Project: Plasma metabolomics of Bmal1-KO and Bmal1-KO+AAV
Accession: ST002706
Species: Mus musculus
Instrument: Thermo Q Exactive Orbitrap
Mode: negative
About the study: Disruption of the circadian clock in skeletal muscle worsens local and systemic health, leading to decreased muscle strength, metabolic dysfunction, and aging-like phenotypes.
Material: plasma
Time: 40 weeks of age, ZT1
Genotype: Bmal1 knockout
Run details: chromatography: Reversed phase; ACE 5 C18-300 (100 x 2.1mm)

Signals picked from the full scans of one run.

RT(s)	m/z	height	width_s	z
392	190.051	7.6e5	3	1
392	275.065	3.4e5	3	1
392	224.999	1.1e5	14	-
393	157.012	4.5e5	20	-
394	158.082	7.6e5	3	1
394	229.119	4.2e5	3	1
394	239.078	3.1e5	3	1
394	172.040	2.7e5	4	-
394	345.082	1.0e5	3	1
394	226.070	9.2e4	3	-
395	299.077	1.3e5	3	1
395	275.054	9.1e4	2	-
395	159.066	1.6e5	3	1
395	187.061	1.3e5	3	1
396	283.068	5.6e5	2	1
396	351.055	1.1e5	2	1
397	205.072	1.8e5	3	1
398	259.130	1.0e5	3	1
398	301.093	3.2e5	3	1
398	347.096	3.1e5	2	1
398	303.083	5.6e5	2	1
398	293.054	1.6e5	2	1
399	264.000	1.7e5	3	1
399	371.070	1.5e5	2	1
399	90.027	1.1e5	17	-
399	279.108	1.4e5	3	1
399	168.030	1.0e5	3	-
399	134.865	9.9e4	115	-
399	311.123	1.4e5	6	1
400	301.056	5.6e5	2	1
401	355.076	5.2e5	3	1
401	161.082	2.1e5	3	1
401	149.024	5.3e5	5	1
401	125.035	1.8e5	6	1
401	336.072	1.7e5	3	1
401	131.071	1.5e5	3	1
401	92.007	8.5e4	7	-
401	460.194	6.2e5	2	1
401	331.114	4.8e5	3	1
401	459.196	2.6e5	2	-
401	276.062	1.9e5	2	-
401	214.072	9.7e4	3	1
401	437.214	3.3e5	2	1
401	354.078	3.2e5	3	-
401	254.080	1.7e5	2	1
401	146.082	1.1e5	3	-
401	113.989	1.3e5	252	-
401	88.040	1.2e5	3	-
402	330.117	1.2e5	3	-
402	96.969	1.0e5	7	-
402	300.156	1.3e5	2	1
402	141.031	1.1e5	81	-
403	363.141	2.7e5	2	1
403	88.004	1.8e5	9	-
403	72.992	1.1e5	8	-
403	222.096	1.9e5	3	1
403	219.077	2.4e5	3	1
404	289.082	1.1e5	3	1
404	265.083	9.9e4	3	1
404	281.089	2.2e5	2	1
405	342.083	5.2e5	3	1
405	296.100	3.2e5	4	1
406	338.088	2.5e5	2	1
406	142.087	1.8e5	3	1
406	169.098	1.5e5	3	1
406	218.997	1.6e5	3	1
406	263.023	1.1e5	3	1
407	130.087	1.5e5	3	-
407	187.061	1.1e5	3	1
407	279.108	1.1e5	3	-
407	327.094	2.1e5	2	1
407	365.135	1.6e5	3	1
408	149.028	7.5e5	3	1
408	244.028	4.6e5	3	1
408	217.015	1.5e5	3	1
408	225.088	7.6e5	3	1
409	202.108	1.1e5	3	1
409	238.087	1.0e5	3	1
409	158.082	2.5e5	3	1
409	186.041	8.5e4	3	-
410	329.087	1.0e5	2	1
410	263.023	2.8e5	3	1
410	190.990	1.1e5	6	-
411	109.029	1.5e5	6	-
411	216.087	8.9e4	3	1
411	144.066	3.9e5	3	1
411	256.974	1.0e5	5	1
412	88.004	1.6e5	24	-
413	236.078	1.6e5	3	-
413	235.072	1.7e5	3	-
413	227.997	1.1e5	3	1
414	284.088	5.1e5	2	1
414	377.108	5.0e5	2	1
414	96.969	1.1e5	7	-
414	279.108	2.4e5	3	1
414	90.027	1.1e5	25	-
414	233.012	2.7e5	3	1
414	292.086	1.1e5	3	1
415	131.071	2.6e5	3	1
415	107.050	2.0e5	12	-
